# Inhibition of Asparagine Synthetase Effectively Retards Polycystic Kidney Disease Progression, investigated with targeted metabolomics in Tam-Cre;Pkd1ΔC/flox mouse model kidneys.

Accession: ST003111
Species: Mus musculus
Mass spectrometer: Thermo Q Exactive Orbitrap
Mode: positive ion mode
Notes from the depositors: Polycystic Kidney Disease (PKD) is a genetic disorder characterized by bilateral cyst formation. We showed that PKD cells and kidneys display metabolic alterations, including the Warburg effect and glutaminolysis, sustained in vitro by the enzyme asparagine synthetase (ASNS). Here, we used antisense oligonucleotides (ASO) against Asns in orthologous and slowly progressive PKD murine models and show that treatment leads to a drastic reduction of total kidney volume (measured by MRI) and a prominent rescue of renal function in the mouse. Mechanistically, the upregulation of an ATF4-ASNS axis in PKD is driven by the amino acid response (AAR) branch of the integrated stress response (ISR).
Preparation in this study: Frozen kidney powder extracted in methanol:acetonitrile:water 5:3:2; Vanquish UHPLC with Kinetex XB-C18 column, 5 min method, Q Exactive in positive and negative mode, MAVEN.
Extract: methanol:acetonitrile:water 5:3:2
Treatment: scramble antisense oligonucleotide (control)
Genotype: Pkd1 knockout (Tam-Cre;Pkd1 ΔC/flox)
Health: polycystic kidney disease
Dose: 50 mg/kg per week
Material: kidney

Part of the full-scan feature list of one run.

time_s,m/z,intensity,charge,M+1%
130,700.427,6.9e5,1,45
130,386.327,4.2e5,1,20
130,437.193,2.4e5,1,41
130,494.254,2.2e5,-,-
130,458.254,2.0e5,-,-
130,151.112,1.6e5,-,-
130,705.382,1.5e5,-,-
130,460.269,1.4e5,-,-
130,838.547,1.4e5,-,-
130,223.097,1.1e5,-,-
130,656.401,7.6e5,1,37
130,249.206,2.2e5,-,-
130,177.055,2.1e5,-,-
130,474.358,1.7e5,-,-
130,149.023,1.7e5,-,-
130,661.356,1.3e5,-,-
130,295.190,1.2e5,-,-
130,271.188,1.2e5,-,-
130,235.133,1.1e5,-,-
130,297.242,1.0e5,-,-
130,548.371,1.0e5,-,-
130,177.127,9.5e4,-,-
130,612.374,6.5e5,1,34
130,89.619,4.5e5,-,-
130,617.330,1.4e5,-,-
130,255.195,9.9e4,-,-
130,227.201,8.9e4,-,-
131,568.348,4.5e5,1,37
131,288.641,2.2e5,-,-
131,286.144,8.8e4,-,-
131,524.322,2.9e5,-,-
131,172.170,2.1e5,-,-
131,544.337,1.9e5,1,31
131,418.244,8.1e4,-,-
131,114.074,2.1e5,-,-
131,100.063,2.0e5,-,-
131,480.296,1.7e5,-,-
131,76.039,3.0e5,-,-
131,594.377,2.8e5,1,26
131,455.385,1.5e5,-,-
131,616.463,1.2e5,-,-
131,201.185,1.2e5,-,-
131,542.426,9.5e4,-,-
131,436.269,8.4e4,-,-
132,297.076,1.4e5,-,-
132,330.337,1.3e5,-,-
132,498.400,1.1e5,-,-
132,410.348,1.3e5,-,-
132,256.300,1.3e5,-,-
132,637.468,1.2e5,2,80
132,550.387,9.7e4,-,-
132,412.342,1.4e5,-,-
132,517.353,1.2e5,-,-
132,539.366,1.2e5,2,85
132,454.374,1.2e5,-,-
133,495.340,1.2e5,2,47
133,256.227,1.2e5,-,-
133,298.347,3.0e5,1,23
133,212.201,2.4e5,-,-
133,318.316,1.4e5,-,-
133,371.327,9.7e5,1,24
133,450.358,6.0e5,1,24
133,191.143,1.4e5,-,-
133,408.332,9.6e4,-,-
133,544.406,9.1e4,-,-
134,500.380,8.9e4,-,-
134,87.055,1.8e5,-,-
134,456.353,1.3e5,-,-
134,615.455,1.2e5,2,95
134,170.096,1.6e6,1,10
134,412.327,1.7e5,-,-
135,219.095,4.6e5,-,-
135,765.526,2.1e5,-,-
135,286.310,1.7e5,-,-
135,281.295,1.1e5,-,-
135,307.248,1.1e5,-,-
135,674.505,1.1e5,-,-
135,368.301,9.8e4,-,-
135,329.230,8.0e4,-,-
135,408.257,1.1e5,-,-
135,719.445,9.8e4,-,-
135,263.222,9.8e4,-,-
135,666.434,9.7e4,1,48
135,324.274,8.2e4,-,-
135,526.293,1.2e6,1,32
135,299.258,2.1e5,-,-
135,281.247,1.5e5,-,-
135,697.432,1.4e5,2,67
135,99.014,1.3e5,-,-
136,193.122,4.1e5,-,-
136,675.419,1.8e5,2,90
136,411.740,1.7e5,2,49
136,290.610,9.0e4,-,-
136,274.184,1.5e5,-,-
136,209.154,1.4e5,-,-
136,167.070,1.6e6,1,9
136,182.009,8.0e5,-,-
136,653.406,4.2e5,2,68
136,444.368,4.0e5,1,22
136,764.523,4.0e5,-,-
136,655.884,1.1e5,2,75
136,419.756,9.7e4,-,-
136,199.169,9.0e4,-,-
136,111.020,1.4e6,-,-
136,242.284,1.1e6,1,17
136,631.393,5.5e5,2,85
136,244.227,4.4e5,-,-
136,206.096,2.3e5,-,-
136,633.870,2.2e5,2,58
136,99.014,1.8e5,-,-
136,515.366,1.7e5,2,52
136,537.379,1.1e5,-,-
137,609.380,1.2e6,2,54
137,611.857,3.5e5,2,70
137,593.442,1.7e5,2,64
137,587.366,1.4e6,2,79
137,589.844,4.2e5,2,76
137,382.316,2.3e5,1,24
137,493.353,2.3e5,2,58
137,556.840,1.3e5,-,-
137,473.818,9.1e4,-,-
137,565.353,1.8e6,2,66
137,567.831,5.4e5,2,48
137,471.340,2.6e5,2,52
137,111.522,1.3e5,-,-
137,387.272,1.2e5,-,-
137,90.008,1.1e5,-,-
137,321.264,1.0e5,-,-
137,449.327,3.7e5,2,33
137,534.827,1.7e5,-,-
137,338.290,1.6e5,-,-
137,451.805,1.4e5,2,44
137,583.393,9.8e4,-,-
137,343.245,9.6e4,-,-
137,667.116,8.7e4,3,153
138,543.340,2.1e6,2,76
138,154.990,1.0e6,-,-
138,523.805,9.4e5,2,57
138,545.818,7.5e5,2,69
138,402.358,4.0e5,1,26
138,476.373,2.8e5,1,32
138,524.343,2.6e5,2,45
138,561.379,1.7e5,2,84
138,504.808,1.4e5,-,-
138,623.090,1.0e5,-,-
138,163.991,9.0e4,-,-
138,637.765,8.9e4,3,139
138,573.907,8.6e4,-,-
138,521.327,2.2e6,2,54
138,74.096,1.1e6,-,-
138,502.330,3.3e5,2,42
138,427.314,1.9e5,-,-
138,429.792,1.3e5,-,-
138,780.474,1.2e5,-,-
138,255.232,1.1e5,-,-
138,499.314,1.1e6,2,60
138,501.792,7.9e5,-,-
138,539.366,4.2e5,2,54
138,480.317,2.9e5,2,51
138,479.778,2.2e5,2,65
138,692.422,1.9e5,-,-
138,482.795,1.7e5,-,-
138,477.301,1.7e5,-,-
138,125.107,1.7e5,-,-
138,736.448,1.6e5,1,34
138,792.569,9.9e4,-,-
138,119.082,9.6e4,-,-
138,558.421,9.4e4,-,-
138,126.066,9.0e4,-,-
138,652.441,8.6e4,3,104
138,332.315,8.4e4,-,-
138,517.353,8.5e5,2,64
138,936.568,5.7e5,1,54
138,519.831,3.2e5,2,55
138,854.547,2.7e5,1,59
138,604.369,2.0e5,1,42
138,648.396,1.9e5,-,-
138,898.574,1.8e5,-,-
138,571.429,1.8e5,2,73
138,458.303,1.7e5,2,67
138,460.781,1.4e5,-,-
138,514.395,1.3e5,-,-
138,609.325,1.2e5,-,-
138,560.343,1.2e5,-,-
138,504.299,1.0e5,-,-
138,941.524,9.8e4,-,-
138,466.329,9.5e4,-,-
139,892.542,5.5e5,1,57
139,748.542,1.7e5,1,53
139,897.497,1.5e5,-,-
139,99.014,9.4e4,-,-
139,653.351,8.8e4,-,-
139,495.340,1.4e6,2,65
139,848.516,7.8e5,1,55
139,497.818,5.2e5,2,47
139,810.521,5.0e5,1,43
139,704.516,2.7e5,1,39
139,815.477,1.8e5,-,-
139,470.369,1.7e5,-,-
139,278.610,1.3e5,-,-
139,432.199,1.2e5,-,-
139,565.299,1.1e5,-,-
139,524.275,1.1e5,-,-
139,473.327,2.1e6,2,50
139,475.805,9.9e5,2,50
139,766.495,9.3e5,1,43
139,268.300,9.0e5,1,20
139,771.450,2.2e5,1,45
139,928.621,2.1e5,1,54
139,853.471,1.9e5,-,-
139,809.445,1.8e5,-,-
139,464.814,1.2e5,-,-
140,722.469,1.4e6,1,40
140,453.792,1.1e6,2,47
140,804.490,8.4e5,1,56
140,451.314,8.3e5,2,55
140,111.092,8.0e5,-,-
140,884.594,7.6e5,1,57
140,727.424,3.6e5,1,46
140,114.074,3.4e5,-,-
140,660.490,3.2e5,1,30
140,100.040,3.0e5,-,-
140,167.093,2.2e5,-,-
140,113.107,2.1e5,-,-
140,117.066,2.0e5,-,-
140,138.066,1.9e5,-,-
140,456.269,1.6e5,-,-
140,442.801,1.6e5,-,-
140,889.549,1.5e5,-,-
140,142.098,1.4e5,-,-
140,120.056,1.3e5,-,-
140,149.095,1.2e5,-,-
140,68.049,1.0e5,-,-
140,114.103,9.8e4,-,-
140,678.443,2.1e6,1,36
140,87.092,1.6e6,-,-
140,110.071,1.3e6,-,-
140,760.463,1.0e6,1,42
140,97.076,1.0e6,-,-
140,101.071,1.0e6,-,-
140,128.118,8.8e5,1,6
140,101.035,7.1e5,-,-
140,526.293,6.5e5,1,28
140,122.071,6.3e5,-,-
140,683.398,5.7e5,1,39
140,95.061,5.3e5,-,-
140,74.060,4.8e5,-,-
140,96.068,3.8e5,-,-
140,616.463,3.6e5,1,31
140,98.071,3.3e5,-,-
140,100.063,3.3e5,-,-
140,431.778,2.2e5,-,-
140,209.154,2.0e5,-,-
140,765.418,2.0e5,-,-
140,70.491,1.6e5,-,-
140,121.064,1.6e5,-,-
140,131.082,1.6e5,-,-
140,563.633,1.1e5,-,-
140,137.082,1.1e5,-,-
140,434.256,1.0e5,-,-
140,75.383,8.9e4,-,-
140,84.056,8.9e4,-,-
140,104.107,8.0e4,-,-
140,595.345,1.4e6,1,27
140,716.437,9.2e5,1,43
140,639.372,9.0e5,1,31
140,334.338,7.2e5,1,8
140,845.524,4.5e5,1,47
140,370.259,3.4e5,-,-
140,375.214,2.0e5,-,-
140,65.599,1.8e5,-,-
140,721.393,1.7e5,-,-
140,655.346,1.1e5,-,-
140,414.285,1.1e6,1,24
140,419.241,9.4e5,1,20
140,801.497,8.4e5,1,53
140,267.172,3.5e5,-,-
140,572.437,3.3e5,1,43
140,88.505,2.4e5,-,-
140,817.472,2.2e5,-,-
140,523.267,2.0e5,-,-
140,549.416,1.9e5,2,67
140,567.293,1.4e5,-,-
140,611.319,1.2e5,-,-
140,486.342,1.1e5,-,-
140,745.500,1.0e5,-,-
140,299.219,9.7e4,-,-
141,507.293,1.9e6,1,33
141,551.319,1.4e6,1,30
141,672.411,7.2e5,1,40
141,235.169,3.1e5,-,-
141,677.366,1.5e5,-,-
141,530.369,1.1e5,-,-
141,479.241,1.1e5,-,-
141,757.471,2.2e6,1,35
141,628.385,6.5e5,1,38
141,83.613,5.6e5,-,-
141,773.445,4.2e5,-,-
141,528.411,3.6e5,1,36
141,108.068,2.5e5,-,-
141,701.473,2.2e5,3,63
141,107.061,1.9e5,-,-
141,82.053,1.9e5,-,-
141,91.054,1.1e5,-,-
141,702.214,8.0e4,-,-
141,73.830,9.6e5,-,-
141,78.722,9.1e5,-,-
141,729.419,5.2e5,1,40
141,78.833,3.4e5,-,-
141,584.358,2.7e5,1,43
141,200.201,2.3e5,-,-
141,691.463,2.2e5,-,-
141,527.403,1.6e5,-,-
141,204.138,1.3e5,-,-
141,111.521,1.1e5,-,-
141,736.521,1.1e5,-,-
141,715.815,1.1e5,3,113
141,589.314,9.4e4,-,-
141,440.358,1.3e6,1,27
141,68.938,1.0e6,-,-
141,484.384,4.6e5,1,24
141,176.106,2.7e5,-,-
141,692.495,2.2e5,-,-
141,198.185,2.0e5,-,-
141,686.798,1.7e5,-,-
141,174.090,1.3e5,-,-
141,178.109,1.2e5,-,-
141,194.140,1.1e5,-,-
141,197.103,1.1e5,-,-
141,166.117,9.6e4,-,-
142,395.363,2.0e6,1,29
142,123.079,1.1e6,-,-
142,685.393,1.0e6,1,35
142,179.093,6.6e5,-,-
142,73.941,5.8e5,-,-
142,379.305,5.4e5,1,20
142,162.104,4.5e5,-,-
142,445.314,4.5e5,1,20
142,647.436,3.5e5,1,36
142,136.087,3.3e5,-,-
142,86.080,3.0e5,-,-
142,74.380,2.6e5,-,-
142,129.066,2.6e5,-,-
142,96.056,2.4e5,-,-
142,540.332,2.1e5,-,-
142,135.079,1.8e5,-,-
142,417.345,1.7e5,-,-
142,190.109,1.2e5,-,-
142,422.347,1.2e5,-,-
142,154.097,1.2e5,-,-
142,69.161,1.0e5,-,-
142,112.063,1.0e5,-,-
142,164.101,1.0e5,-,-
142,180.124,7.9e4,-,-
142,641.366,1.2e6,1,32
142,69.049,8.2e5,-,-
142,603.411,5.0e5,1,32
142,69.488,3.7e5,-,-
142,648.468,3.5e5,1,45
142,424.363,2.5e5,-,-
142,313.143,2.1e5,-,-
142,646.453,1.7e5,-,-
142,701.139,1.4e5,-,-
142,155.110,1.3e5,-,-
142,671.788,1.1e5,-,-
142,300.290,1.1e5,-,-
142,559.384,6.4e5,1,43
142,604.443,6.1e5,1,39
142,380.337,3.9e5,1,20
142,602.427,3.6e5,-,-
142,378.321,1.8e5,-,-
142,334.295,1.6e5,-,-
142,373.235,1.0e5,-,-
142,658.765,9.6e4,-,-
143,597.340,1.9e6,1,28
143,308.280,1.1e6,1,21
143,313.235,1.0e6,1,19
143,291.253,7.8e5,1,18
143,202.109,2.3e5,-,-
143,657.448,1.9e5,-,-
143,336.311,1.4e5,-,-
143,72.044,1.4e5,-,-
143,562.394,1.2e5,-,-
143,644.089,1.1e5,3,78
143,125.084,9.2e4,-,-
143,553.314,1.8e6,1,31
143,515.358,1.3e6,1,31
143,560.416,9.7e5,1,36
143,558.400,3.7e5,1,31
143,642.437,1.8e5,3,80
143,686.463,1.7e5,-,-
143,431.755,1.3e5,-,-
143,672.122,1.3e5,-,-
143,111.522,1.2e5,-,-
143,67.042,1.1e5,-,-
143,527.904,1.0e5,-,-
143,162.090,1.0e5,-,-
143,657.782,8.8e4,-,-
143,399.251,1.9e6,1,20
143,471.332,1.6e6,1,21
